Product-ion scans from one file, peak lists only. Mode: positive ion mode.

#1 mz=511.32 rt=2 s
INTENSE [50-100%]: [493.3129]
MODERATE [15-50%]: [420.3020, 438.2717, 475.3319]
FAINT [0-15%]: [324.2869, 392.3534, 402.3236, 437.4137, 455.3195, 476.2837]

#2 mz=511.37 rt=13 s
INTENSE [50-100%]: [493.2936]
MODERATE [15-50%]: [420.3076, 438.2682, 475.2976]
FAINT [0-15%]: [324.3802, 402.3078, 437.4285, 455.3448, 458.4769, 476.2428]

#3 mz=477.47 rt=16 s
INTENSE [50-100%]: [459.3210]
MODERATE [15-50%]: [441.3215]
FAINT [0-15%]: [165.1080, 279.2494, 303.1789, 321.2050, 415.3375, 442.3219, 449.2545, 460.3171]

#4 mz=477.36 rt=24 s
INTENSE [50-100%]: [459.3111]
MODERATE [15-50%]: [441.2957]
FAINT [0-15%]: [165.0385, 279.2085, 321.2953, 415.3716, 424.2856, 431.3709, 442.3311, 460.3102]

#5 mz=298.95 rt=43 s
INTENSE [50-100%]: [267.1349, 271.1278, 280.1553, 281.0826]
MODERATE [15-50%]: [186.1728, 211.0720, 214.0222, 240.9601, 252.2308, 270.2997]

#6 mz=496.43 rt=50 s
INTENSE [50-100%]: [478.3969]
MODERATE [15-50%]: [435.3418, 460.3483]
FAINT [0-15%]: [438.1193, 442.4030, 452.2913, 459.6664, 461.2601, 479.3883, 487.5646]

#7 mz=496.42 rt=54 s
INTENSE [50-100%]: [435.2427, 478.3484]
MODERATE [15-50%]: [438.2481, 460.3674]
FAINT [0-15%]: [436.1461, 450.1989, 452.4071, 453.4015, 479.3250, 486.9701]

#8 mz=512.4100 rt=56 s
INTENSE [50-100%]: [494.2625]
MODERATE [15-50%]: [439.2485, 475.3805, 476.2354, 502.9177]
FAINT [0-15%]: [421.2536, 426.6833, 451.2591, 489.8801, 495.2273]

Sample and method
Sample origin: Pseudoalteromonas sp. OT59
Acquired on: LTQ FT
Study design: Co-culture of the marine bacterium Pseudoalteromonas sp. OT59 with the fungus Penicillium citrinum, compared with each monoculture. MS/MS molecular networking is used to find metabolite classes such as alteramides, citrinin and citrinadins.
Treatment: monoculture
Material: cell crude extract
Dataset: Interaction between Pseudoalteromonas sp OT59 and Penicillium citrinum
